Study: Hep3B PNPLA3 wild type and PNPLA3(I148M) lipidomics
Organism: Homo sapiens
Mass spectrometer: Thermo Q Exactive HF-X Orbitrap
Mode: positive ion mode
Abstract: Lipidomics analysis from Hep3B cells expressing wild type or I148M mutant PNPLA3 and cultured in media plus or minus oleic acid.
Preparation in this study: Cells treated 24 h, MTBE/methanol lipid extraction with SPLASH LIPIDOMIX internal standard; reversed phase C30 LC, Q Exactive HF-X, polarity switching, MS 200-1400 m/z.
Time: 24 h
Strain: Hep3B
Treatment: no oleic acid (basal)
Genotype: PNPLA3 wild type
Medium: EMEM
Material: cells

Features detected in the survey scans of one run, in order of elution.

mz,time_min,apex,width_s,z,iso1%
846.6377,15.25,2.3e6,18,1,60
1280.0381,15.25,6.1e5,5,1,68
705.4977,15.25,6.0e5,10,1,50
1283.1118,15.27,1.1e6,5,1,94
770.6504,15.27,8.8e5,8,1,45
828.6474,15.28,5.6e6,19,1,52
1288.0656,15.28,3.9e6,5,1,73
361.2736,15.28,2.7e6,5,1,22
866.6630,15.28,2.6e6,45,-,-
1262.0497,15.28,2.1e6,6,1,74
972.7348,15.28,1.6e6,6,1,64
890.6637,15.28,1.5e6,17,1,63
627.5336,15.28,1.2e6,5,1,46
246.1012,15.28,1.1e6,310,-,-
287.2367,15.28,8.9e5,5,-,-
690.6013,15.28,8.6e5,7,1,50
269.2262,15.28,7.3e5,5,-,-
716.5521,15.28,6.6e5,178,-,-
850.6279,15.28,6.2e5,14,-,-
820.5893,15.28,5.9e5,9,1,46
1304.0390,15.28,5.0e5,5,1,44
836.6156,15.30,3.0e6,8,1,61
730.5744,15.30,2.6e6,8,1,53
1312.0659,15.30,2.0e6,5,1,88
311.2579,15.30,8.3e5,11,-,-
1164.7988,15.30,7.4e5,5,1,59
1206.7933,15.30,5.3e5,8,1,49
302.3052,15.30,5.1e5,46,-,-
1307.1113,15.30,4.9e5,4,1,93
824.6152,15.31,5.1e6,8,1,56
552.5714,15.31,3.5e6,7,1,40
825.6859,15.31,2.8e6,19,-,-
806.6058,15.31,1.0e6,10,1,68
1070.7017,15.31,6.6e5,7,1,87
808.6662,15.33,2.1e6,8,1,60
689.5880,15.33,1.5e6,16,-,-
646.6124,15.33,8.9e5,7,1,43
826.6789,15.34,5.6e6,8,1,54
988.7300,15.34,9.0e5,8,1,65
775.6598,15.36,1.6e6,21,-,-
688.5874,15.37,2.6e6,6,-,-
693.5433,15.37,2.2e6,6,1,45
709.5177,15.37,1.0e6,5,1,35
795.6365,15.37,5.2e5,17,1,45
730.6830,15.39,1.1e6,30,-,-
822.6002,15.39,9.9e5,8,1,61
744.6492,15.42,7.6e5,7,-,-
878.6655,15.42,4.9e5,18,1,60
747.6818,15.43,1.0e6,23,1,30
749.6063,15.43,7.0e5,6,1,60
731.6888,15.43,6.2e5,29,-,-
739.5722,15.43,5.2e5,23,1,46
867.6667,15.45,1.4e6,43,-,-
670.5465,15.47,7.4e5,12,-,-
685.5175,15.47,5.9e5,10,1,44
802.5727,15.47,5.3e5,7,1,45
1151.8138,15.48,5.6e5,8,1,76
1134.7876,15.50,2.2e6,7,1,68
946.7193,15.50,1.1e6,7,1,61
642.5795,15.51,5.7e6,7,1,46
664.6356,15.51,1.7e6,7,-,-
1325.8670,15.51,1.1e6,8,1,85
369.3515,15.51,9.6e5,15,1,35
1265.8462,15.51,8.6e5,6,1,69
1342.8943,15.51,8.0e5,6,1,76
796.6673,15.51,6.7e5,6,1,52
658.5540,15.51,5.4e5,6,1,50
620.5977,15.53,6.0e6,6,1,41
602.5872,15.53,5.1e6,6,1,42
772.6203,15.53,2.0e6,28,-,-
729.6605,15.54,2.2e6,25,-,-
806.6062,15.54,1.1e6,7,1,54
634.6131,15.54,9.2e5,6,1,44
892.6555,15.54,8.2e5,4,1,38
578.5873,15.56,4.9e6,7,1,49
600.5709,15.56,9.7e5,6,1,41
622.6278,15.56,7.5e5,5,-,-
1138.7828,15.56,7.0e5,8,1,75
870.6262,15.56,5.4e5,21,-,-
760.6945,15.56,4.9e5,21,1,60
605.5114,15.57,5.8e5,6,1,41
576.5714,15.59,4.5e6,6,1,43
594.5820,15.59,4.3e6,6,1,42
616.5640,15.59,3.5e6,6,1,43
638.5721,15.59,2.8e6,6,-,-
1028.9218,15.59,1.1e6,25,1,55
638.6189,15.59,9.3e5,7,-,-
217.1046,15.59,5.7e5,35,-,-
603.5355,15.59,5.6e5,6,1,32
643.5272,15.60,3.8e6,6,1,43
933.2701,15.60,1.9e6,7,1,84
659.5003,15.60,1.3e6,5,1,49
631.5278,15.60,5.5e5,8,-,-
1005.8568,15.62,1.1e6,27,1,71
648.4618,15.62,6.3e5,12,-,-
848.6528,15.67,5.9e6,19,1,53
713.6655,15.67,1.5e6,11,1,36
647.4590,15.67,1.3e6,9,-,-
714.6868,15.67,7.7e5,8,1,44
1054.7085,15.67,6.2e5,6,1,75
798.6372,15.67,6.1e5,69,-,-
686.6561,15.68,4.1e6,10,1,54
874.6310,15.68,3.4e6,7,1,60
684.5690,15.68,2.7e6,6,1,48
822.6359,15.68,2.1e6,17,1,62
972.7340,15.68,9.7e5,6,-,-
771.6381,15.68,9.5e5,7,-,-
1314.2019,15.70,3.2e6,5,1,84
670.6327,15.70,2.4e6,10,-,-
649.6606,15.70,1.8e6,11,1,49
610.5916,15.70,1.1e6,7,1,46
821.6498,15.70,1.0e6,18,-,-
854.6617,15.70,7.1e5,30,-,-
1292.2209,15.70,5.6e5,5,1,72
729.6911,15.71,8.8e5,9,-,-
652.6230,15.71,6.6e5,10,1,50
608.5982,15.71,5.5e5,5,1,56
846.7052,15.71,5.4e5,5,-,-
832.6622,15.73,6.6e6,7,1,55
792.6710,15.73,5.7e6,5,1,49
576.5710,15.73,3.6e6,6,-,-
658.5099,15.73,1.6e6,369,-,-
617.5671,15.73,1.1e6,6,-,-
1481.2740,15.73,1.1e6,5,1,91
849.7052,15.73,6.5e5,8,-,-
669.6291,15.74,4.9e6,11,-,-
594.5818,15.74,3.9e6,6,1,49
813.7553,15.74,2.2e6,6,1,73
671.6364,15.74,7.6e5,10,-,-
813.8257,15.74,7.1e5,10,-,-
483.4086,15.74,5.0e5,76,-,-
748.6213,15.76,5.3e6,15,1,45
774.6376,15.76,2.5e6,21,1,54
1626.3623,15.76,1.2e6,8,1,90
836.1696,15.76,9.3e5,7,-,-
214.4463,15.76,8.6e5,18,-,-
798.5989,15.76,8.4e5,6,-,-
833.1594,15.76,8.2e5,7,-,-
795.6735,15.76,7.7e5,16,1,71
892.6800,15.76,7.3e5,13,-,-
1645.3390,15.76,6.5e5,4,1,100
814.1049,15.76,4.9e5,13,-,-
916.6781,15.77,2.6e6,16,1,62
806.9422,15.77,1.9e6,10,-,-
857.7198,15.77,1.0e6,8,1,45
821.5269,15.77,1.0e6,8,-,-
819.6934,15.77,9.1e5,11,1,55
203.4173,15.77,8.1e5,13,-,-
971.6414,15.77,6.7e5,13,-,-
825.1737,15.77,5.8e5,8,-,-
446.8327,15.77,5.7e5,11,2,79
820.5094,15.79,1.9e6,9,-,-
903.6531,15.79,1.4e6,12,1,71
807.9332,15.79,1.1e6,8,-,-
853.6431,15.79,7.9e5,21,-,-
897.6354,15.79,7.8e5,14,1,86
688.5869,15.82,1.1e6,6,-,-
426.3191,15.82,7.4e5,13,-,-
703.5403,15.82,5.7e5,118,-,-
813.2459,15.82,4.9e5,10,-,-
939.8471,15.83,1.1e6,9,1,77
796.5836,15.83,1.1e6,9,1,48
1444.2044,15.83,6.9e5,7,1,70
813.5153,15.83,6.2e5,9,-,-
1587.2766,15.83,5.3e5,6,1,128
826.6777,15.85,1.1e6,5,1,51
633.5804,15.85,8.9e5,7,1,66
627.5748,15.85,6.2e5,10,-,-
631.5273,15.86,1.3e6,12,1,44
647.5011,15.86,5.1e5,10,-,-
848.6158,15.88,6.7e6,6,1,56
1122.7872,15.88,4.8e6,6,1,67
1355.8778,15.88,2.0e6,5,1,95
1372.9033,15.88,1.1e6,5,1,72
1139.8133,15.88,9.4e5,6,1,84
584.5762,15.88,7.5e5,5,-,-
1144.7698,15.88,7.4e5,6,1,72
1377.8602,15.88,5.5e5,5,-,-
1455.2546,15.88,5.4e5,5,1,82
353.3049,15.88,5.2e5,8,-,-
855.6675,15.88,5.0e5,27,-,-
664.6349,15.89,3.2e6,5,-,-
657.5435,15.89,1.7e6,5,-,-
1263.1736,15.89,7.0e5,4,1,37
1225.1012,15.89,5.9e5,4,-,-
313.2737,15.89,5.8e5,9,-,-
673.5202,15.89,5.3e5,9,-,-
1262.1719,15.89,5.3e5,3,-,-
664.5874,15.91,3.4e6,5,-,-
669.5432,15.91,2.2e6,5,1,53
748.5842,15.91,2.2e6,7,1,46
652.5875,15.91,2.0e6,6,1,34
658.5516,15.91,1.7e6,6,1,38
690.6031,15.91,1.5e6,7,1,62
605.5118,15.91,1.2e6,5,-,-
626.5718,15.91,1.2e6,11,-,-
685.5165,15.91,9.7e5,5,1,42
647.5606,15.91,7.0e5,4,-,-
600.5562,15.91,6.4e5,5,-,-
1277.1326,15.91,6.1e5,4,1,70
